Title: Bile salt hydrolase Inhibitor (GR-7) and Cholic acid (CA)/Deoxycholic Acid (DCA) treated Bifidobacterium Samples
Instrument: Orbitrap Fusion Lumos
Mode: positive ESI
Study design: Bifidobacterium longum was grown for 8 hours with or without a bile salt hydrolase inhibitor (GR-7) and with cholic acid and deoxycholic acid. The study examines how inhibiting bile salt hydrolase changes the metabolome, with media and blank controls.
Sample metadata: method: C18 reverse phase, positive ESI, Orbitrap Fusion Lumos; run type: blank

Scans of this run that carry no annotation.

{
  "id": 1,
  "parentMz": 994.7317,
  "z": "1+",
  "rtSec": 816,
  "msms": [[492.477, 999], [506.493, 608], [734.701, 231], [520.509, 69], [510.487, 42], [474.468, 34]]
}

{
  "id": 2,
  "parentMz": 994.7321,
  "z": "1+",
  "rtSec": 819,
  "msms": [[492.478, 999], [506.494, 664], [734.703, 253], [520.509, 99], [474.467, 37], [510.490, 36], [506.450, 21]]
}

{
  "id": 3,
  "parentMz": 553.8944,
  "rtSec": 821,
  "msms": [[418.858, 999], [83.085, 992], [91.019, 935], [105.145, 913], [85.865, 902]]
}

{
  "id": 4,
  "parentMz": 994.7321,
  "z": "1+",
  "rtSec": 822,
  "msms": [[492.478, 999], [506.494, 704], [734.703, 199], [520.510, 109], [488.482, 25]]
}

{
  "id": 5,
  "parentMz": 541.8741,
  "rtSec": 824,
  "msms": [[199.045, 999], [342.245, 777], [162.078, 557], [115.982, 555]]
}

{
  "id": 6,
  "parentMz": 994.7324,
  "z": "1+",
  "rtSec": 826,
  "msms": [[492.478, 999], [506.494, 764], [734.703, 222], [520.510, 102], [510.489, 34], [506.450, 28], [524.504, 24]]
}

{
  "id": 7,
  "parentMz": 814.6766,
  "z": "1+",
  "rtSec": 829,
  "msms": [[264.269, 999], [184.074, 998], [616.603, 611], [634.614, 418], [796.667, 390], [252.269, 181], [604.604, 110], [185.077, 91], [618.622, 88], [282.280, 81], [125.000, 72], [629.547, 56], [402.469, 39], [668.854, 36], [334.822, 35], [598.300, 34], [547.399, 33], [759.023, 32], [273.301, 31], [516.677, 31], [260.025, 29], [148.827, 25], [116.085, 25], [144.074, 23], [101.918, 23], [122.831, 21], [118.039, 21]]
}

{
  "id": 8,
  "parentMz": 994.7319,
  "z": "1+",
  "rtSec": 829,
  "msms": [[492.478, 999], [506.494, 814], [734.704, 204], [520.510, 121], [506.450, 33], [510.489, 31], [524.508, 25], [474.469, 24], [432.828, 23]]
}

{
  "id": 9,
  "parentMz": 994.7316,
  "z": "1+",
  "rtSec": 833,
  "msms": [[492.478, 999], [506.494, 980], [734.703, 198], [520.510, 118], [556.840, 30], [429.771, 29], [210.117, 28], [252.270, 26], [382.448, 26], [524.505, 26], [693.213, 26], [620.901, 25], [242.939, 25], [223.087, 24], [347.355, 24], [201.838, 23], [803.386, 22]]
}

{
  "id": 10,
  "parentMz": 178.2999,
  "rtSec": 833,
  "msms": [[134.096, 999], [149.120, 477], [163.136, 210], [121.089, 96], [135.104, 95], [120.081, 49], [81.069, 47], [79.942, 47], [98.929, 45], [116.983, 43], [69.045, 43], [58.085, 42]]
}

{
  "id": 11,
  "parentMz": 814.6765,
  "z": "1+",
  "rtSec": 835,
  "msms": [[264.268, 999], [184.073, 801], [616.602, 489], [796.667, 280], [634.613, 280], [185.077, 113], [252.268, 95], [282.279, 77], [618.620, 68], [604.601, 67], [324.052, 60], [409.111, 60], [575.182, 50], [499.732, 47], [209.755, 43], [155.026, 38], [126.914, 36], [97.863, 28]]
}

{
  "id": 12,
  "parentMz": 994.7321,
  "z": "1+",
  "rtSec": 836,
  "msms": [[506.494, 999], [492.478, 952], [734.703, 221], [520.510, 91], [524.501, 43], [510.488, 31], [501.767, 27], [321.137, 25], [326.838, 24], [180.994, 21], [140.058, 20]]
}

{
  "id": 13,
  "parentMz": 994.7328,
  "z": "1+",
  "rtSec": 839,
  "msms": [[506.494, 999], [492.478, 810], [734.703, 203], [520.510, 151], [510.487, 48], [795.839, 44], [767.967, 41], [549.233, 39], [679.377, 39], [317.906, 36], [579.149, 35], [492.439, 33], [148.857, 33], [147.951, 27], [142.923, 26], [117.070, 23]]
}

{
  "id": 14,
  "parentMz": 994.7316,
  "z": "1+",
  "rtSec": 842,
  "msms": [[506.494, 999], [492.478, 790], [734.703, 380], [520.510, 125], [474.467, 34], [352.116, 31], [331.065, 30], [269.024, 26], [258.053, 26], [184.867, 24], [197.000, 23], [135.133, 21]]
}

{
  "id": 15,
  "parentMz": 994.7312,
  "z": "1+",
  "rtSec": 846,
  "msms": [[506.493, 999], [492.477, 688], [734.701, 244], [520.509, 174], [524.747, 48], [437.432, 47], [720.930, 45], [242.819, 42], [294.317, 40], [761.568, 39], [178.035, 39], [152.078, 32], [141.842, 28]]
}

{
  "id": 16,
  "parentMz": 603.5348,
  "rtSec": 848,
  "msms": [[603.539, 999], [95.085, 130], [81.070, 125], [109.101, 73], [83.085, 57], [123.117, 45], [99.982, 44], [444.122, 42], [464.776, 39], [84.936, 37], [342.132, 37], [336.009, 36], [132.985, 36]]
}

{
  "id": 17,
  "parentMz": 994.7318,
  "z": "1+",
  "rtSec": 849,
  "msms": [[506.494, 999], [492.478, 643], [734.703, 237], [520.511, 112], [524.166, 26], [241.945, 26], [202.110, 21], [229.132, 21], [173.999, 20]]
}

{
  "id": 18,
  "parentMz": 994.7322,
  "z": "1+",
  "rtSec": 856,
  "msms": [[506.494, 999], [492.478, 692], [734.702, 220], [520.510, 117], [510.489, 52], [506.451, 49], [252.126, 35], [524.504, 33], [357.026, 31], [698.449, 30], [751.205, 27], [208.910, 24], [324.118, 24]]
}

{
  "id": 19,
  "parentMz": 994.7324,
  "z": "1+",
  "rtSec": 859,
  "msms": [[506.493, 999], [492.477, 977], [734.701, 200], [520.509, 118], [524.502, 51], [474.469, 50], [506.450, 50], [469.012, 50], [624.690, 43], [694.715, 42], [415.373, 41], [194.145, 40], [618.640, 40], [184.863, 37], [334.690, 36], [224.165, 35], [168.081, 34], [198.114, 31], [128.108, 23], [107.148, 22]]
}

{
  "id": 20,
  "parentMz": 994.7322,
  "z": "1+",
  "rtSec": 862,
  "msms": [[492.478, 999], [506.494, 779], [734.703, 226], [520.510, 110], [670.664, 57], [474.468, 36], [510.486, 28], [366.170, 27], [506.529, 22]]
}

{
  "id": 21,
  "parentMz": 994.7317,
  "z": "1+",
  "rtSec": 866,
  "msms": [[492.478, 999], [506.494, 466], [734.703, 262], [520.509, 86], [670.663, 40], [488.484, 26], [484.545, 25], [652.653, 24], [757.858, 22], [541.094, 21], [980.838, 21], [508.971, 21]]
}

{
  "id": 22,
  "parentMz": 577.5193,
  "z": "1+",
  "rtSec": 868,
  "msms": [[577.526, 999], [95.085, 109], [81.070, 84], [109.101, 61], [265.252, 50], [395.406, 44], [97.101, 42], [107.086, 41], [293.096, 38], [121.101, 38], [167.840, 32]]
}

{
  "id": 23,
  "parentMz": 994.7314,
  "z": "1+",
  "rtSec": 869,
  "msms": [[492.478, 999], [506.494, 355], [734.703, 228], [520.511, 60], [510.490, 47], [474.469, 29], [492.444, 25], [781.286, 24], [557.653, 24], [352.755, 23], [524.248, 23], [273.034, 21], [355.828, 21], [697.041, 21]]
}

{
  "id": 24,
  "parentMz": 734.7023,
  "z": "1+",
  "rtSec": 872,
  "msms": [[492.478, 999], [184.074, 413], [506.494, 352], [734.701, 61], [520.510, 49], [86.097, 29], [474.468, 28], [678.286, 25], [292.235, 23], [596.593, 23], [240.727, 23], [508.694, 22], [308.360, 21]]
}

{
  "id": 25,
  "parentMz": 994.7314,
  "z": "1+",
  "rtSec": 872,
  "msms": [[492.478, 999], [506.494, 310], [734.703, 210], [520.509, 52], [510.489, 28], [474.468, 27]]
}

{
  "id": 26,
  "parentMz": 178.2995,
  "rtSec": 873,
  "msms": [[134.096, 999], [149.120, 413], [163.136, 161], [135.104, 99], [53.063, 48]]
}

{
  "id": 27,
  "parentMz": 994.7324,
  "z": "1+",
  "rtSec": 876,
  "msms": [[492.477, 999], [506.493, 324], [734.701, 126], [520.509, 52], [474.467, 39]]
}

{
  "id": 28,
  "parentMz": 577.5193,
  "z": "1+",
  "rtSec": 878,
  "msms": [[577.526, 999], [95.085, 103], [109.101, 69], [121.101, 42], [81.070, 41], [83.086, 37], [163.058, 32], [471.325, 32], [435.834, 32], [414.154, 28], [142.956, 28], [181.132, 28], [191.060, 28], [135.117, 27]]
}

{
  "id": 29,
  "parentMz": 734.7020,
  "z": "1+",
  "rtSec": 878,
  "msms": [[492.478, 999], [184.074, 385], [506.494, 366], [86.097, 65], [734.700, 52], [114.866, 36], [133.092, 33], [520.507, 32], [254.246, 31], [165.880, 30], [219.974, 30], [95.086, 30], [83.086, 30], [287.817, 30], [131.845, 29], [126.911, 27]]
}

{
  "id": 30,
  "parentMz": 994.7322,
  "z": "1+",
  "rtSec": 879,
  "msms": [[492.477, 999], [506.493, 331], [734.701, 152], [520.509, 52], [474.467, 28], [510.488, 24]]
}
